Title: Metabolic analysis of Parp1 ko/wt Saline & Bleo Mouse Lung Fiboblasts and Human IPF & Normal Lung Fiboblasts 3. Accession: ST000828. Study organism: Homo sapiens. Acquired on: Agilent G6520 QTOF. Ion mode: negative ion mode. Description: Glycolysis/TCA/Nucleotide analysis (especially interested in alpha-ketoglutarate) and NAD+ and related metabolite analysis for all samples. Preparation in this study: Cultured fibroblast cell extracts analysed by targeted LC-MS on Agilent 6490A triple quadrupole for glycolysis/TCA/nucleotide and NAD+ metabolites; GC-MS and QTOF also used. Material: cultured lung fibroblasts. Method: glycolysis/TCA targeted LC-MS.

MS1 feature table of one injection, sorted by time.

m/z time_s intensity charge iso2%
203.087 491 6.8e2 - -
1036.066 491 6.1e2 - -
345.009 492 6.5e2 - -
650.405 492 6.2e2 - -
969.001 493 8.3e2 - -
429.007 493 6.5e2 - -
387.017 493 6.4e2 - -
181.003 493 6.2e2 - -
270.209 494 1.6e3 - -
279.228 494 6.5e2 - -
571.285 495 1.2e3 - -
1036.054 495 1.1e3 1 -
289.111 495 6.1e2 - -
289.105 496 8.8e2 - -
151.042 496 8.7e2 - -
636.387 497 7.4e2 - -
151.052 498 1.6e3 - -
351.217 498 1.1e3 - -
152.930 498 1.0e3 - -
185.116 498 1.0e3 - -
305.028 498 9.7e2 - -
864.573 498 7.0e2 1 -
225.081 498 6.8e2 - -
215.163 498 6.4e2 - -
269.247 499 9.5e2 - -
199.168 499 8.5e2 - -
157.086 500 1.5e3 - -
142.020 501 6.9e2 - -
842.588 501 6.8e2 1 -
185.148 501 6.4e2 - -
159.102 502 9.5e2 - -
279.232 502 8.6e2 - -
824.541 502 8.6e2 - -
158.083 502 7.5e2 - -
884.006 502 6.7e2 - -
189.113 502 5.6e2 - -
148.045 503 1.1e3 - -
909.997 503 6.7e2 - -
185.013 503 6.0e2 - -
143.068 503 5.8e2 - -
832.512 504 1.1e3 1 -
828.992 504 9.2e2 - -
1034.990 504 8.9e2 - -
174.058 504 7.4e2 - -
822.526 504 7.3e2 - -
1006.972 504 6.3e2 - -
265.145 504 6.2e2 - -
173.111 505 1.0e3 - -
820.515 506 9.0e2 1 -
215.035 506 7.8e2 - -
841.573 506 7.5e2 - -
796.513 507 1.3e3 1 -
235.180 507 1.2e3 - -
340.994 507 7.3e2 - -
185.080 507 5.9e2 - -
157.050 507 5.6e2 - -
789.988 507 5.6e2 - -
816.575 508 9.3e2 - -
299.000 508 8.8e2 - -
152.933 508 6.7e2 - -
168.079 508 6.1e2 - -
357.933 509 1.3e3 - -
481.962 509 1.0e3 - -
223.019 509 9.9e2 - -
840.011 509 9.7e2 - -
213.182 509 7.6e2 - -
994.028 509 6.9e2 - -
952.019 509 6.7e2 - -
201.037 509 6.2e2 - -
800.539 509 6.1e2 1 -
1010.020 509 6.1e2 - -
963.007 509 5.8e2 - -
798.523 510 7.8e2 - -
199.097 510 7.3e2 - -
121.032 511 1.5e3 - -
182.048 511 1.0e3 - -
172.102 511 6.6e2 - -
280.974 511 6.3e2 - -
118.968 512 6.4e2 - -
301.157 513 1.3e3 - -
209.071 513 7.5e2 - -
164.035 514 8.9e2 - -
173.094 514 8.1e2 - -
267.228 514 7.6e2 - -
170.081 514 5.8e2 - -
773.518 515 8.3e2 - -
884.007 515 7.0e2 - -
269.249 515 6.8e2 - -
181.005 515 6.3e2 - -
776.528 516 9.3e2 - -
229.133 516 6.8e2 - -
982.302 516 6.3e2 - -
185.082 516 6.0e2 - -
116.018 517 6.4e2 - -
340.997 518 7.7e2 - -
130.053 519 9.2e2 - -
271.085 519 7.7e2 - -
172.098 519 6.4e2 - -
1007.996 520 9.4e2 - -
429.010 520 6.1e2 - -
